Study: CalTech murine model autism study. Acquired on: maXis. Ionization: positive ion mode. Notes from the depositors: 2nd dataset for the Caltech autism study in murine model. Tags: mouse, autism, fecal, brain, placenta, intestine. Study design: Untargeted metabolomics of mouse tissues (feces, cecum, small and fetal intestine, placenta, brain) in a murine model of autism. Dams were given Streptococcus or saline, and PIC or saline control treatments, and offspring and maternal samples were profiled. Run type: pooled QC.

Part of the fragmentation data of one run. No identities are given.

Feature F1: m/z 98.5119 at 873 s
[
#1 74.937[27]
#2 86.005[24]
#3 87.003[100]
#4 90.950[21]
#5 96.008[89]
]

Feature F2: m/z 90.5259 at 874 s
[
#1 77.998[32]
#2 79.018[10]
#3 87.004[100]
]

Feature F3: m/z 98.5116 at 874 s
[
#1 77.999[20]
#2 82.995[17]
#3 87.002[100]
#4 94.989[22]
]

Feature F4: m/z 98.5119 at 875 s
[
#1 77.997[21]
#2 86.006[28]
#3 87.004[100]
#4 96.009[68]
]

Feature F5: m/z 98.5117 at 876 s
[
#1 82.998[22]
#2 87.003[100]
#3 88.002[14]
#4 90.004[16]
#5 96.007[15]
]

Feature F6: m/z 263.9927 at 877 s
[
#1 132.957[26]
#2 147.986[26]
#3 159.976[12]
#4 167.967[15]
#5 175.979[61]
#6 176.981[23]
#7 193.983[14]
#8 203.011[20]
#9 203.967[37]
#10 206.905[12]
#11 209.979[12]
#12 221.982[100]
#13 222.989[38]
#14 239.044[12]
]

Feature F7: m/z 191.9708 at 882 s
[
#1 127.042[13]
#2 131.949[28]
#3 132.959[100]
#4 142.955[43]
#5 144.954[14]
#6 150.935[19]
#7 150.968[44]
#8 155.977[24]
#9 156.955[13]
#10 162.968[21]
#11 168.977[16]
#12 172.978[21]
#13 173.963[35]
#14 174.968[22]
]

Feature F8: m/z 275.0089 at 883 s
[
#1 130.966[18]
#2 132.957[20]
#3 142.955[19]
#4 150.970[33]
#5 173.962[53]
#6 173.989[16]
#7 174.978[16]
#8 191.972[100]
#9 209.981[61]
#10 210.988[22]
#11 214.984[45]
#12 232.979[24]
#13 233.991[16]
#14 262.252[14]
]

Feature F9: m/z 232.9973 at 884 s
[
#1 132.962[22]
#2 150.968[16]
#3 155.978[16]
#4 168.950[14]
#5 173.963[33]
#6 189.981[17]
#7 190.046[17]
#8 191.971[100]
#9 192.951[16]
#10 193.021[17]
#11 193.037[17]
#12 202.129[14]
#13 206.963[14]
#14 209.988[32]
]

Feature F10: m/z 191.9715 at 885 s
[
#1 101.929[10]
#2 132.915[11]
#3 132.958[54]
#4 142.954[17]
#5 149.958[8]
#6 150.966[55]
#7 157.066[8]
#8 161.003[11]
#9 164.032[8]
#10 164.984[11]
#11 167.974[11]
#12 173.965[24]
#13 174.967[15]
#14 191.969[100]
]

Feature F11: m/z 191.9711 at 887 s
[
#1 100.933[9]
#2 114.946[15]
#3 132.956[59]
#4 142.954[31]
#5 146.974[15]
#6 149.937[21]
#7 149.960[14]
#8 150.972[45]
#9 162.969[15]
#10 172.977[10]
#11 173.922[10]
#12 175.018[12]
#13 178.993[10]
#14 191.973[100]
]

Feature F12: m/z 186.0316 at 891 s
[
#1 84.963[12]
#2 85.939[12]
#3 98.975[100]
#4 116.983[32]
#5 117.983[15]
#6 134.993[39]
#7 140.001[16]
#8 144.985[19]
#9 161.968[22]
#10 162.998[12]
#11 163.018[43]
#12 164.027[16]
#13 181.027[36]
#14 182.037[11]
]

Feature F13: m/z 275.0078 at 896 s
[
#1 128.991[10]
#2 132.957[11]
#3 150.967[15]
#4 155.973[15]
#5 173.960[21]
#6 189.000[10]
#7 191.969[100]
#8 207.016[23]
#9 209.980[39]
#10 214.992[51]
#11 215.984[14]
#12 233.985[30]
#13 234.992[12]
#14 251.990[11]
]

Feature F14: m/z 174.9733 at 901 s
[
#1 90.945[16]
#2 98.976[26]
#3 111.984[32]
#4 116.987[34]
#5 129.007[12]
#6 129.994[14]
#7 132.958[82]
#8 142.953[15]
#9 149.960[17]
#10 150.016[11]
#11 150.968[83]
#12 155.974[100]
#13 167.967[13]
#14 168.977[13]
]

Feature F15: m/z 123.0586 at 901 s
[
#1 78.033[9]
#2 79.041[7]
#3 80.049[12]
#4 89.013[7]
#5 98.968[4]
#6 98.979[6]
#7 100.993[6]
#8 101.959[5]
#9 110.995[7]
#10 116.985[5]
#11 120.966[5]
#12 123.056[100]
]

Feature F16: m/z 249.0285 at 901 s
[
#1 98.975[100]
#2 140.953[15]
#3 168.095[13]
#4 169.928[12]
#5 171.982[26]
#6 177.015[12]
#7 185.934[38]
#8 186.944[13]
#9 196.024[25]
#10 203.933[35]
#11 206.859[14]
#12 207.020[27]
#13 213.921[12]
#14 227.939[29]
]

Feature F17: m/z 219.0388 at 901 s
[
#1 98.976[100]
#2 116.985[73]
#3 132.957[18]
#4 133.960[14]
#5 142.951[15]
#6 153.032[13]
#7 156.977[25]
#8 158.013[19]
#9 158.998[37]
#10 174.988[13]
#11 175.976[14]
#12 177.006[37]
#13 191.992[18]
#14 217.107[21]
]
